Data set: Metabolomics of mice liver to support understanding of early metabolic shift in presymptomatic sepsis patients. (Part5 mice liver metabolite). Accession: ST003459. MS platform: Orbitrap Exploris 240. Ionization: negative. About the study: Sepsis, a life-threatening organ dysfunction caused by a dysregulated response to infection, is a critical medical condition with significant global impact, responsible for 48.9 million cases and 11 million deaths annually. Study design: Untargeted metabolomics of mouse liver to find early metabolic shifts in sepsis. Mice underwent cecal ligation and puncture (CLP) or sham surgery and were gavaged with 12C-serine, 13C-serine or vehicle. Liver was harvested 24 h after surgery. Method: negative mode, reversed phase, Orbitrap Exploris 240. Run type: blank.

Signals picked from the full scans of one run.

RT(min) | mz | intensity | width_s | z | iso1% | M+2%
11.88 | 767.543 | 5.4e4 | 56 | - | - | -
11.88 | 294.880 | 4.4e4 | 14 | - | - | -
11.88 | 464.803 | 4.0e4 | 21 | - | - | -
11.88 | 519.778 | 3.6e4 | 3 | - | - | -
11.88 | 398.887 | 3.2e4 | 24 | - | - | -
11.88 | 214.880 | 3.1e4 | 6 | - | - | -
11.88 | 257.906 | 2.6e4 | 14 | - | - | -
11.89 | 321.872 | 3.5e4 | 9 | - | - | -
11.89 | 147.935 | 3.4e4 | 7 | - | - | -
11.89 | 525.772 | 3.1e4 | 5 | - | - | -
11.90 | 393.894 | 5.0e4 | 49 | - | - | -
11.91 | 669.750 | 4.2e4 | 14 | - | - | -
11.91 | 274.960 | 3.9e4 | 57 | - | - | -
11.91 | 654.806 | 3.7e4 | 28 | - | - | -
11.91 | 624.707 | 3.5e4 | 12 | - | - | -
11.91 | 178.904 | 3.1e4 | 36 | - | - | -
11.91 | 318.798 | 3.0e4 | 16 | - | - | -
11.91 | 147.942 | 2.3e4 | 4 | - | - | -
11.92 | 463.890 | 4.1e4 | 40 | - | - | -
11.92 | 594.838 | 3.4e4 | 15 | - | - | -
11.92 | 189.940 | 3.2e4 | 7 | - | - | -
11.92 | 426.103 | 3.2e4 | 5 | - | - | -
11.92 | 418.846 | 3.0e4 | 4 | - | - | -
11.92 | 557.814 | 3.0e4 | 7 | - | - | -
11.92 | 214.926 | 2.9e4 | 7 | - | - | -
11.92 | 599.717 | 2.7e4 | 5 | - | - | -
11.93 | 591.762 | 3.8e4 | 13 | - | - | -
11.93 | 157.863 | 3.8e4 | 30 | - | - | -
11.93 | 517.779 | 3.8e4 | 16 | - | - | -
11.93 | 297.925 | 3.7e4 | 55 | - | - | -
11.93 | 260.902 | 3.5e4 | 5 | - | - | -
11.93 | 262.858 | 3.5e4 | 9 | - | - | -
11.93 | 178.949 | 3.2e4 | 9 | - | - | -
11.93 | 518.832 | 3.0e4 | 9 | - | - | -
11.93 | 123.911 | 2.9e4 | 4 | - | - | -
11.93 | 520.911 | 2.7e4 | 6 | - | - | -
11.93 | 119.033 | 2.4e4 | 5 | - | - | -
11.94 | 176.949 | 4.7e4 | 106 | - | - | -
11.94 | 261.881 | 4.4e4 | 39 | - | - | -
11.94 | 550.799 | 3.8e4 | 14 | - | - | -
11.94 | 426.829 | 3.7e4 | 14 | - | - | -
11.94 | 679.705 | 3.4e4 | 6 | - | - | -
11.94 | 483.792 | 3.0e4 | 5 | - | - | -
11.94 | 667.704 | 2.7e4 | 15 | - | - | -
11.94 | 215.861 | 2.6e4 | 7 | - | - | -
11.95 | 754.741 | 3.6e4 | 5 | - | - | -
11.95 | 312.836 | 2.7e4 | 3 | - | - | -
11.96 | 538.801 | 4.2e4 | 28 | - | - | -
11.96 | 191.946 | 4.0e4 | 24 | - | - | -
11.96 | 231.871 | 3.7e4 | 43 | - | - | -
11.96 | 318.872 | 3.1e4 | 9 | - | - | -
11.96 | 790.696 | 3.1e4 | 5 | - | - | -
11.96 | 468.816 | 2.7e4 | 5 | - | - | -
11.96 | 404.955 | 2.6e4 | 5 | - | - | -
11.97 | 489.826 | 4.3e4 | 34 | - | - | -
11.97 | 778.711 | 3.5e4 | 10 | - | - | -
11.97 | 248.922 | 3.2e4 | 5 | - | - | -
11.97 | 474.781 | 3.2e4 | 7 | - | - | -
11.97 | 218.868 | 2.7e4 | 9 | - | - | -
11.97 | 536.211 | 2.3e4 | 6 | - | - | -
11.99 | 541.824 | 3.6e4 | 14 | - | - | -
11.99 | 314.848 | 2.9e4 | 8 | - | - | -
11.99 | 455.787 | 2.9e4 | 8 | - | - | -
11.99 | 320.834 | 2.7e4 | 31 | - | - | -
12.00 | 102.934 | 8.6e4 | 20 | - | - | -
12.00 | 346.864 | 4.9e4 | 143 | - | - | -
12.00 | 358.841 | 4.5e4 | 84 | - | - | -
12.00 | 202.929 | 3.6e4 | 16 | - | - | -
12.00 | 344.864 | 3.1e4 | 16 | - | - | -
12.01 | 488.778 | 3.8e4 | 9 | - | - | -
12.01 | 522.776 | 3.4e4 | 10 | - | - | -
12.01 | 221.842 | 3.2e4 | 25 | - | - | -
12.01 | 292.883 | 3.1e4 | 15 | - | - | -
12.01 | 369.878 | 2.9e4 | 4 | - | - | -
12.02 | 356.129 | 6.4e4 | 4 | - | - | -
12.02 | 143.914 | 4.1e4 | 13 | - | - | -
12.02 | 306.924 | 3.0e4 | 5 | - | - | -
12.02 | 187.097 | 3.0e4 | 14 | - | - | -
12.02 | 199.851 | 3.0e4 | 16 | - | - | -
12.02 | 131.935 | 2.9e4 | 8 | - | - | -
12.02 | 176.875 | 2.8e4 | 4 | - | - | -
12.02 | 228.897 | 2.5e4 | 4 | - | - | -
12.03 | 212.921 | 5.3e4 | 11 | - | - | -
12.03 | 306.908 | 3.3e4 | 33 | - | - | -
12.03 | 75.009 | 3.1e4 | 4 | - | - | -
12.03 | 306.859 | 2.9e4 | 9 | - | - | -
12.04 | 355.850 | 3.6e4 | 11 | - | - | -
12.04 | 178.904 | 2.7e4 | 7 | - | - | -
12.04 | 236.920 | 2.7e4 | 10 | - | - | -
12.04 | 152.978 | 2.6e4 | 5 | - | - | -
12.05 | 407.879 | 3.4e4 | 26 | - | - | -
12.06 | 271.874 | 4.9e4 | 115 | - | - | -
12.06 | 294.880 | 3.6e4 | 24 | - | - | -
12.06 | 328.890 | 3.2e4 | 8 | - | - | -
12.06 | 342.825 | 3.1e4 | 7 | - | - | -
12.06 | 321.872 | 2.4e4 | 18 | - | - | -
12.07 | 325.907 | 3.5e4 | 21 | - | - | -
12.07 | 330.899 | 3.2e4 | 5 | - | - | -
12.07 | 426.104 | 2.6e4 | 6 | - | - | -
12.07 | 276.896 | 2.5e4 | 6 | - | - | -
12.07 | 187.873 | 2.5e4 | 6 | - | - | -
12.08 | 191.932 | 5.7e4 | 37 | - | - | -
12.08 | 358.841 | 4.6e4 | 7 | - | - | -
12.08 | 230.905 | 3.2e4 | 9 | - | - | -
12.08 | 146.943 | 2.7e4 | 5 | - | - | -
12.10 | 285.853 | 4.7e4 | 185 | - | - | -
12.10 | 246.908 | 3.8e4 | 11 | - | - | -
12.10 | 257.920 | 3.6e4 | 3 | - | - | -
12.10 | 367.877 | 3.3e4 | 9 | - | - | -
12.10 | 158.012 | 3.2e4 | 5 | - | - | -
12.10 | 238.858 | 3.2e4 | 16 | - | - | -
12.10 | 186.114 | 2.6e4 | 7 | - | - | -
12.11 | 235.827 | 4.9e4 | 26 | - | - | -
12.11 | 288.936 | 4.7e4 | 176 | - | - | -
12.11 | 251.915 | 4.1e4 | 19 | - | - | -
12.11 | 225.799 | 4.0e4 | 9 | - | - | -
12.11 | 256.867 | 3.8e4 | 48 | - | - | -
12.11 | 136.892 | 3.7e4 | 7 | - | - | -
12.11 | 114.949 | 3.6e4 | 11 | - | - | -
12.11 | 860.678 | 3.4e4 | 7 | - | - | -
12.11 | 414.851 | 2.9e4 | 10 | - | - | -
12.11 | 191.946 | 2.8e4 | 7 | - | - | -
12.12 | 308.864 | 4.2e4 | 14 | - | - | -
12.12 | 174.952 | 3.9e4 | 60 | - | - | -
12.12 | 556.720 | 3.1e4 | 16 | - | - | -
12.12 | 234.932 | 3.1e4 | 6 | - | - | -
12.12 | 526.810 | 2.9e4 | 13 | - | - | -
12.12 | 248.922 | 2.7e4 | 7 | - | - | -
12.12 | 120.908 | 2.7e4 | 5 | - | - | -
12.13 | 349.867 | 5.6e4 | 6 | - | - | -
12.13 | 561.865 | 3.8e4 | 14 | - | - | -
12.13 | 418.846 | 3.5e4 | 7 | - | - | -
12.13 | 193.997 | 3.5e4 | 9 | - | - | -
12.13 | 455.786 | 3.1e4 | 3 | - | - | -
12.13 | 538.801 | 2.5e4 | 7 | - | - | -
12.14 | 175.962 | 7.7e4 | 10 | - | - | -
12.14 | 142.929 | 5.5e4 | 7 | - | - | -
12.14 | 223.951 | 5.1e4 | 9 | - | - | -
12.14 | 486.787 | 4.9e4 | 57 | - | - | -
12.14 | 244.884 | 4.5e4 | 36 | - | - | -
12.14 | 146.884 | 3.9e4 | 16 | - | - | -
12.14 | 86.947 | 3.8e4 | 7 | - | - | -
12.14 | 262.858 | 3.4e4 | 9 | - | - | -
12.14 | 335.881 | 3.4e4 | 10 | - | - | -
12.14 | 594.838 | 3.2e4 | 7 | - | - | -
12.14 | 189.940 | 3.1e4 | 7 | - | - | -
12.14 | 102.942 | 3.0e4 | 6 | - | - | -
12.15 | 305.870 | 3.4e4 | 20 | - | - | -
12.15 | 398.887 | 3.3e4 | 34 | - | - | -
12.15 | 147.942 | 3.3e4 | 15 | - | - | -
12.15 | 336.846 | 3.0e4 | 13 | - | - | -
12.15 | 319.890 | 2.8e4 | 7 | - | - | -
12.15 | 220.945 | 2.8e4 | 10 | - | - | -
12.15 | 482.810 | 2.8e4 | 7 | - | - | -
12.15 | 340.203 | 2.7e4 | 3 | - | - | -
12.15 | 199.894 | 2.7e4 | 7 | - | - | -
12.16 | 556.817 | 5.7e4 | 117 | - | - | -
12.16 | 350.858 | 3.1e4 | 8 | - | - | -
12.16 | 128.871 | 3.1e4 | 28 | - | - | -
12.16 | 173.876 | 2.8e4 | 9 | - | - | -
12.16 | 654.720 | 2.7e4 | 11 | - | - | -
12.17 | 611.717 | 4.2e4 | 41 | - | - | -
12.17 | 582.881 | 3.8e4 | 32 | - | - | -
12.17 | 579.812 | 3.5e4 | 9 | - | - | -
12.17 | 250.884 | 3.4e4 | 31 | - | - | -
12.17 | 348.839 | 3.1e4 | 7 | - | - | -
12.17 | 495.792 | 2.5e4 | 4 | - | - | -
12.18 | 260.902 | 3.2e4 | 5 | - | - | -
12.18 | 426.103 | 3.0e4 | 5 | - | - | -
12.18 | 117.000 | 2.4e4 | 3 | - | - | -
12.19 | 172.894 | 3.7e4 | 50 | - | - | -
12.19 | 166.994 | 3.1e4 | 11 | - | - | -
12.21 | 204.018 | 4.7e4 | 197 | - | - | -
12.21 | 672.780 | 3.9e4 | 40 | - | - | -
12.21 | 131.944 | 3.3e4 | 16 | - | - | -
12.21 | 667.703 | 3.3e4 | 7 | - | - | -
12.21 | 238.858 | 2.5e4 | 6 | - | - | -
12.21 | 466.834 | 2.3e4 | 5 | - | - | -
12.22 | 516.823 | 2.5e4 | 7 | - | - | -
12.22 | 404.954 | 2.4e4 | 9 | - | - | -
12.23 | 159.887 | 3.8e4 | 29 | - | - | -
12.23 | 437.814 | 3.0e4 | 8 | - | - | -
12.23 | 790.696 | 2.8e4 | 11 | - | - | -
12.24 | 355.849 | 3.7e4 | 12 | - | - | -
12.24 | 464.803 | 3.3e4 | 9 | - | - | -
12.24 | 481.792 | 2.7e4 | 4 | - | - | -
12.24 | 455.787 | 2.7e4 | 4 | - | - | -
12.25 | 483.792 | 3.7e4 | 5 | - | - | -
12.25 | 474.781 | 3.3e4 | 15 | - | - | -
12.25 | 237.959 | 3.1e4 | 7 | - | - | -
12.25 | 215.862 | 2.9e4 | 8 | - | - | -
12.25 | 678.796 | 2.9e4 | 13 | - | - | -
12.25 | 493.819 | 2.9e4 | 14 | - | - | -
12.26 | 654.721 | 4.0e4 | 5 | - | - | -
12.26 | 493.855 | 2.7e4 | 6 | - | - | -
12.26 | 517.779 | 2.6e4 | 7 | - | - | -
12.26 | 204.897 | 2.6e4 | 3 | - | - | -
12.27 | 333.864 | 2.9e4 | 11 | - | - | -
12.28 | 251.938 | 4.8e4 | 6 | - | - | -
12.28 | 793.691 | 4.7e4 | 47 | - | - | -
